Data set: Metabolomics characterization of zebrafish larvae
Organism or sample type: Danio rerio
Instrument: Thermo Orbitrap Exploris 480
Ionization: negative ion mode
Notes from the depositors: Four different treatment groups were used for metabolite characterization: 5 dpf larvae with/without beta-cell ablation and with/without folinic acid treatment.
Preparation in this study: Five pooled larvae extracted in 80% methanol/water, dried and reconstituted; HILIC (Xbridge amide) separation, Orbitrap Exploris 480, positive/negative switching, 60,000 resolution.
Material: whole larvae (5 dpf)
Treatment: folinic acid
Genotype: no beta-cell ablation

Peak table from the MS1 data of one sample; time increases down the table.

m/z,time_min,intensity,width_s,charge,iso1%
309.041,2.25,1.2e5,4,-,-
399.007,2.25,1.0e5,6,-,-
164.035,2.25,8.5e4,7,-,-
366.156,2.25,8.3e4,6,-,-
289.181,2.25,7.1e4,5,-,-
394.227,2.25,5.9e4,4,-,-
271.228,2.26,5.6e5,5,1,21
291.160,2.26,5.4e5,7,-,-
197.097,2.26,2.5e5,5,-,-
434.266,2.26,2.3e5,7,1,28
295.155,2.26,2.1e5,12,-,-
392.211,2.26,1.1e5,12,-,-
213.092,2.26,9.5e4,5,-,-
599.287,2.26,7.5e4,4,-,-
235.134,2.26,7.3e4,11,-,-
369.192,2.26,7.1e4,7,-,-
277.145,2.26,6.1e4,5,-,-
356.171,2.27,6.1e5,5,-,-
315.197,2.27,4.2e5,6,1,23
323.186,2.27,3.8e5,7,-,-
236.096,2.27,3.3e5,7,-,-
293.049,2.27,3.0e5,4,-,-
366.192,2.27,2.6e5,7,-,-
221.082,2.27,2.3e5,6,-,-
307.192,2.27,2.2e5,7,-,-
115.004,2.27,2.1e5,7,-,-
359.166,2.27,1.2e5,7,1,40
209.097,2.27,1.1e5,5,-,-
372.167,2.27,1.1e5,7,-,-
210.150,2.27,1.0e5,4,-,-
404.237,2.27,8.5e4,9,-,-
621.400,2.27,8.5e4,9,-,-
311.150,2.27,8.5e4,12,-,-
631.226,2.27,7.8e4,3,-,-
248.044,2.27,7.1e4,6,-,-
386.177,2.27,6.3e4,5,-,-
434.131,2.27,5.8e4,4,-,-
290.050,2.28,4.7e5,5,-,-
311.169,2.28,4.6e5,3,-,-
158.061,2.28,4.0e5,10,-,-
216.562,2.28,3.9e5,6,2,26
279.160,2.28,3.8e5,8,1,22
325.184,2.28,3.8e5,3,-,-
211.134,2.28,3.5e5,6,-,-
233.155,2.28,3.4e5,8,1,20
509.331,2.28,3.1e5,5,-,-
388.180,2.28,3.0e5,7,-,-
297.171,2.28,2.8e5,10,1,21
240.059,2.28,2.8e5,5,-,-
269.176,2.28,2.7e5,9,-,-
193.087,2.28,2.4e5,7,-,-
317.212,2.28,1.9e5,9,-,-
241.108,2.28,1.8e5,8,-,-
307.155,2.28,1.8e5,7,-,-
297.153,2.28,1.7e5,3,-,-
241.057,2.28,1.7e5,5,-,-
440.211,2.28,1.6e5,9,1,38
129.019,2.28,1.6e5,8,-,-
177.092,2.28,1.3e5,7,-,-
339.181,2.28,1.3e5,6,-,-
301.239,2.28,1.2e5,16,-,-
199.018,2.28,1.2e5,5,-,-
267.071,2.28,1.1e5,5,-,-
132.827,2.28,1.1e5,5,-,-
229.144,2.28,9.9e4,11,-,-
668.401,2.28,9.4e4,5,-,-
280.086,2.28,9.1e4,5,-,-
243.160,2.28,8.0e4,12,-,-
225.056,2.28,7.5e4,5,-,-
429.249,2.28,7.3e4,12,-,-
276.160,2.28,7.2e4,4,-,-
352.177,2.28,6.8e4,5,-,-
267.103,2.28,6.6e4,7,-,-
179.108,2.28,6.6e4,8,-,-
376.251,2.28,6.5e4,3,-,-
355.176,2.28,6.5e4,5,-,-
132.823,2.28,6.5e4,3,-,-
131.035,2.28,6.1e4,6,-,-
75.009,2.28,5.9e4,7,-,-
543.263,2.28,5.7e4,7,-,-
297.047,2.29,3.7e5,6,-,-
616.277,2.29,2.3e5,5,1,38
220.088,2.29,2.2e5,5,-,-
191.108,2.29,2.2e5,16,-,-
324.254,2.29,1.8e5,20,-,-
179.071,2.29,1.3e5,5,-,-
266.071,2.29,1.2e5,6,-,-
324.181,2.29,1.2e5,5,-,-
159.919,2.29,8.9e4,7,-,-
219.103,2.29,6.8e4,5,-,-
261.150,2.29,5.5e4,10,-,-
183.103,2.30,5.3e5,5,-,-
234.081,2.30,3.5e5,8,-,-
110.976,2.30,2.9e5,5,-,-
165.041,2.30,2.7e5,9,-,-
151.113,2.30,1.6e5,5,-,-
195.103,2.30,1.5e5,6,-,-
315.012,2.30,1.4e5,5,-,-
162.914,2.30,1.3e5,7,-,-
312.190,2.30,7.4e4,11,-,-
135.042,2.30,6.4e4,12,-,-
237.150,2.30,6.0e4,9,-,-
480.245,2.30,5.7e4,3,-,-
292.123,2.32,6.0e5,6,1,15
227.165,2.32,4.3e5,11,1,15
211.098,2.32,4.1e5,10,-,-
146.966,2.32,3.9e5,8,-,-
253.087,2.32,2.4e5,14,-,-
138.020,2.32,2.0e5,5,-,-
257.212,2.32,1.5e5,7,-,-
347.996,2.32,1.4e5,5,-,-
173.495,2.32,1.2e5,6,-,-
153.128,2.32,1.1e5,6,-,-
209.118,2.32,1.1e5,7,-,-
299.223,2.32,8.7e4,11,-,-
251.072,2.32,8.0e4,4,-,-
97.611,2.32,7.8e4,5,-,-
302.088,2.32,7.3e4,5,-,-
124.984,2.32,7.0e4,3,-,-
115.921,2.32,6.9e4,6,-,-
337.238,2.32,6.9e4,15,-,-
238.075,2.32,6.0e4,3,-,-
341.197,2.32,5.9e4,11,-,-
332.038,2.33,2.4e5,6,-,-
316.122,2.33,2.2e5,5,-,-
248.166,2.33,1.2e5,7,-,-
415.234,2.33,9.2e4,11,-,-
373.045,2.33,7.9e4,6,-,-
379.118,2.33,7.5e4,3,-,-
483.273,2.33,7.4e4,3,-,-
268.155,2.33,7.4e4,8,-,-
167.108,2.33,7.1e4,10,-,-
201.150,2.33,5.8e4,14,-,-
241.145,2.34,4.9e5,9,1,14
428.184,2.34,3.3e5,5,1,26
403.234,2.34,2.7e5,9,-,-
448.174,2.34,1.8e5,5,-,-
221.118,2.34,1.5e5,5,-,-
554.203,2.34,1.1e5,5,-,-
315.254,2.34,8.9e4,10,-,-
196.134,2.34,8.4e4,4,-,-
190.949,2.34,7.8e4,10,-,-
337.250,2.34,7.4e4,5,-,-
149.024,2.34,6.9e4,6,-,-
252.161,2.34,5.8e4,8,-,-
243.197,2.35,2.3e5,5,-,-
182.046,2.35,1.8e5,5,-,-
97.612,2.35,1.6e5,5,-,-
188.952,2.35,1.3e5,7,-,-
155.071,2.35,1.1e5,9,-,-
431.184,2.35,1.0e5,6,-,-
280.122,2.35,9.3e4,7,-,-
371.244,2.35,8.4e4,6,-,-
97.723,2.35,7.9e4,5,-,-
226.145,2.35,7.5e4,5,-,-
316.140,2.35,6.8e4,3,-,-
169.087,2.36,3.2e5,7,-,-
249.088,2.36,3.0e5,5,-,-
327.062,2.36,9.4e4,5,-,-
158.994,2.36,8.5e4,5,-,-
444.187,2.37,5.0e5,4,1,23
300.055,2.37,2.9e5,5,-,-
263.023,2.37,1.6e5,5,-,-
156.963,2.37,1.2e5,4,-,-
452.214,2.37,1.1e5,5,-,-
252.088,2.37,1.1e5,5,-,-
243.087,2.37,6.7e4,9,-,-
160.043,2.37,6.4e4,6,-,-
357.280,2.37,6.4e4,10,-,-
395.244,2.37,6.1e4,3,-,-
756.611,2.38,5.5e5,10,-,-
220.065,2.38,5.3e5,8,-,-
328.043,2.38,3.8e5,5,-,-
852.482,2.38,3.8e5,7,1,65
269.249,2.38,3.4e5,18,-,-
199.134,2.38,2.5e5,12,-,-
755.608,2.38,2.5e5,9,-,-
192.067,2.38,2.3e5,6,-,-
336.149,2.38,1.7e5,7,-,-
249.023,2.38,1.6e5,5,-,-
307.264,2.38,1.5e5,12,-,-
785.638,2.38,1.4e5,10,-,-
719.466,2.38,1.4e5,10,1,46
187.134,2.38,1.3e5,7,-,-
754.604,2.38,1.3e5,10,-,-
173.025,2.38,1.0e5,3,-,-
215.346,2.38,9.8e4,8,-,-
784.633,2.38,9.5e4,10,-,-
401.218,2.38,8.2e4,14,-,-
215.129,2.38,8.1e4,7,-,-
285.171,2.38,7.0e4,16,-,-
745.504,2.38,6.7e4,8,-,-
332.117,2.38,6.5e4,6,-,-
217.144,2.38,6.2e4,3,-,-
205.160,2.38,6.0e4,6,-,-
301.166,2.38,5.7e4,3,-,-
216.031,2.39,3.0e5,5,-,-
224.028,2.39,9.0e4,5,-,-
121.030,2.41,4.5e5,7,-,-
178.051,2.41,1.1e5,7,-,-
186.544,2.41,8.9e4,6,-,-
225.025,2.41,7.9e4,4,-,-
400.143,2.41,7.1e4,5,-,-
225.008,2.41,5.8e4,5,-,-
426.216,2.41,5.8e4,5,-,-
294.138,2.42,5.4e5,5,-,-
151.040,2.42,5.4e5,7,1,9
417.228,2.42,5.3e5,6,1,28
255.160,2.42,3.5e5,10,1,14
285.207,2.42,3.4e5,7,1,21
144.046,2.42,3.2e5,5,-,-
444.275,2.42,2.4e5,7,-,-
241.039,2.42,2.3e5,5,-,-
306.138,2.42,1.8e5,9,-,-
299.027,2.42,1.8e5,5,-,-
503.208,2.42,1.3e5,7,1,33
364.180,2.42,1.3e5,9,-,-
420.116,2.42,1.1e5,5,-,-
397.187,2.42,1.1e5,4,-,-
253.075,2.42,9.8e4,4,-,-
229.181,2.42,9.2e4,7,-,-
334.133,2.42,8.9e4,6,-,-
270.252,2.42,6.4e4,8,-,-
182.119,2.42,6.0e4,4,-,-
287.045,2.42,6.0e4,5,-,-
136.016,2.42,5.5e4,3,-,-
209.554,2.43,5.6e5,6,2,24
318.022,2.43,4.0e5,5,-,-
150.002,2.43,2.3e5,5,-,-
354.059,2.43,1.6e5,5,-,-
164.035,2.43,1.6e5,5,-,-
318.174,2.43,1.2e5,5,-,-
240.045,2.43,1.0e5,5,-,-
378.195,2.43,9.3e4,7,-,-
489.192,2.43,6.0e4,6,-,-
127.001,2.44,5.8e5,5,-,-
308.154,2.44,4.0e5,9,1,14
375.202,2.44,3.6e5,7,1,21
154.991,2.44,3.0e5,5,-,-
231.008,2.44,1.9e5,6,-,-
156.987,2.44,9.6e4,4,-,-
396.276,2.44,8.8e4,9,-,-
561.380,2.44,6.8e4,4,-,-
94.013,2.44,6.1e4,8,-,-
284.035,2.44,5.5e4,6,-,-
133.992,2.45,4.1e5,5,-,-
146.025,2.45,3.3e5,5,-,-
830.497,2.45,1.2e5,6,-,-
206.155,2.45,1.2e5,4,-,-
283.155,2.45,5.8e4,25,-,-
209.082,2.45,5.5e4,3,-,-
422.076,2.46,2.4e5,4,-,-
279.042,2.46,1.4e5,5,-,-
666.086,2.46,1.3e5,157,-,-
425.182,2.46,1.3e5,5,-,-
387.203,2.46,1.1e5,13,-,-
444.081,2.46,9.4e4,6,-,-
395.208,2.46,9.2e4,5,-,-
771.518,2.46,6.3e4,12,-,-
311.071,2.47,6.0e5,5,1,15
79.030,2.47,4.8e5,7,-,-
498.289,2.47,2.5e5,5,1,33
153.040,2.47,2.5e5,3,-,-
281.060,2.47,1.8e5,5,-,-
117.040,2.47,1.7e5,5,-,-
184.070,2.47,1.7e5,6,-,-
362.164,2.47,1.6e5,4,-,-
250.959,2.47,1.4e5,5,-,-
129.092,2.47,1.2e5,4,-,-
201.113,2.47,1.0e5,4,-,-
163.986,2.47,9.5e4,3,-,-
254.096,2.47,8.3e4,4,-,-
409.236,2.47,6.8e4,5,-,-
117.054,2.47,6.5e4,9,-,-
357.222,2.48,8.3e4,7,-,-
287.223,2.48,6.2e4,12,-,-
255.081,2.50,3.0e5,8,-,-
215.165,2.50,2.2e5,5,-,-
92.051,2.50,2.2e5,7,-,-
780.482,2.50,1.6e5,6,1,50
270.208,2.50,1.5e5,5,-,-
365.164,2.50,1.2e5,3,-,-
281.096,2.50,7.4e4,5,-,-
393.312,2.50,6.7e4,7,-,-
333.207,2.50,6.6e4,18,-,-
89.612,2.50,6.4e4,3,-,-
203.076,2.50,5.9e4,7,-,-
290.107,2.51,5.6e5,8,1,15
152.034,2.51,5.0e5,9,1,12
152.030,2.51,4.8e5,6,1,13
407.274,2.51,2.8e5,5,1,24
343.213,2.51,2.3e5,5,-,-
189.007,2.51,2.2e5,6,-,-
118.043,2.51,2.0e5,7,-,-
211.055,2.51,1.8e5,5,-,-
272.060,2.51,1.6e5,5,-,-
771.630,2.51,1.4e5,9,-,-
505.187,2.51,1.1e5,5,-,-
373.187,2.51,9.7e4,9,-,-
512.269,2.51,7.0e4,6,-,-
211.098,2.52,3.7e5,4,-,-
168.103,2.52,3.3e5,4,-,-
435.305,2.52,3.2e5,6,1,32
772.633,2.52,2.6e5,9,-,-
302.070,2.52,1.8e5,3,-,-
433.289,2.52,1.5e5,5,1,33
97.947,2.52,1.3e5,5,-,-
790.502,2.52,1.2e5,7,-,-
770.626,2.52,1.0e5,7,-,-
317.161,2.52,1.0e5,5,-,-
368.175,2.52,1.0e5,6,-,-
425.167,2.52,1.0e5,4,-,-
96.960,2.52,9.3e4,5,-,-
360.148,2.52,9.1e4,4,-,-
327.218,2.52,8.9e4,25,-,-
225.113,2.52,7.5e4,11,-,-
271.119,2.52,7.4e4,8,-,-
167.108,2.52,6.6e4,9,-,-
110.000,2.52,6.5e4,41,-,-
230.983,2.52,6.1e4,7,-,-
271.191,2.53,3.1e5,5,-,-
362.173,2.53,2.3e5,5,-,-
173.118,2.53,2.3e5,4,-,-
198.034,2.53,1.1e5,7,-,-
329.176,2.53,1.0e5,5,-,-
309.101,2.53,8.4e4,3,-,-
288.128,2.53,8.2e4,4,-,-
867.501,2.53,7.4e4,7,-,-
356.075,2.54,3.5e5,5,-,-
221.039,2.54,1.1e5,5,-,-
114.936,2.54,9.4e4,3,-,-
408.178,2.54,7.9e4,4,-,-
112.999,2.54,6.9e4,20,-,-
322.978,2.54,6.8e4,5,-,-
306.102,2.54,6.6e4,7,-,-
136.991,2.55,8.9e4,5,-,-
510.068,2.55,7.4e4,4,-,-
404.916,2.55,5.7e4,5,-,-
120.057,2.56,2.1e5,5,-,-
97.948,2.56,1.7e5,5,-,-
267.081,2.56,1.4e5,4,-,-
253.075,2.56,8.7e4,5,-,-
98.059,2.56,8.6e4,6,-,-
95.057,2.56,7.2e4,5,-,-
509.330,2.56,5.7e4,8,-,-
262.076,2.57,3.6e5,5,-,-
820.513,2.57,3.1e5,11,-,-
269.082,2.57,2.8e5,3,-,-
372.276,2.57,1.7e5,10,1,27
163.076,2.57,9.0e4,4,-,-
199.007,2.57,8.3e4,10,-,-
313.148,2.57,6.5e4,6,-,-
91.004,2.57,6.0e4,26,-,-
338.128,2.57,5.8e4,4,-,-
206.049,2.59,4.6e5,5,-,-
309.171,2.59,2.7e5,5,-,-
256.192,2.59,1.1e5,4,-,-
329.197,2.59,1.0e5,4,-,-
317.091,2.59,9.4e4,3,-,-
122.976,2.59,7.0e4,18,-,-
258.992,2.59,6.5e4,5,-,-
161.489,2.59,6.4e4,3,-,-
398.076,2.60,3.6e5,5,-,-
238.076,2.60,1.5e5,5,-,-
239.966,2.60,1.4e5,9,-,-
273.065,2.60,1.1e5,5,-,-
209.045,2.60,7.5e4,5,-,-
396.061,2.60,7.4e4,3,-,-
241.964,2.60,7.1e4,8,-,-
446.201,2.60,6.1e4,3,-,-
202.546,2.61,5.1e5,5,2,22
79.030,2.61,4.7e5,6,-,-
89.024,2.61,4.5e5,3,-,-
132.868,2.61,1.6e5,11,-,-
397.187,2.61,1.4e5,5,1,26
398.291,2.61,1.2e5,7,-,-
134.865,2.61,1.1e5,11,-,-
313.078,2.61,7.2e4,9,-,-
127.897,2.61,6.5e4,6,-,-
116.929,2.62,6.1e5,41,-,-
446.096,2.62,4.5e5,5,1,23
375.039,2.62,4.1e5,5,1,17
239.060,2.62,2.9e5,6,-,-
223.798,2.62,2.5e5,6,-,-
221.801,2.62,2.4e5,5,-,-
185.118,2.62,2.0e5,11,-,-
201.150,2.62,1.8e5,5,-,-
225.796,2.62,1.7e5,6,-,-
115.076,2.62,1.7e5,3,-,-
71.014,2.62,1.5e5,9,-,-
98.171,2.62,1.3e5,4,-,-
454.102,2.62,1.3e5,4,-,-
181.062,2.62,1.0e5,5,-,-
297.280,2.62,8.6e4,16,-,-
98.283,2.62,7.7e4,5,-,-
218.013,2.62,6.9e4,4,-,-
172.991,2.62,6.6e4,5,-,-
181.974,2.62,6.5e4,4,-,-
831.501,2.62,6.4e4,8,-,-
311.017,2.62,6.0e4,3,-,-
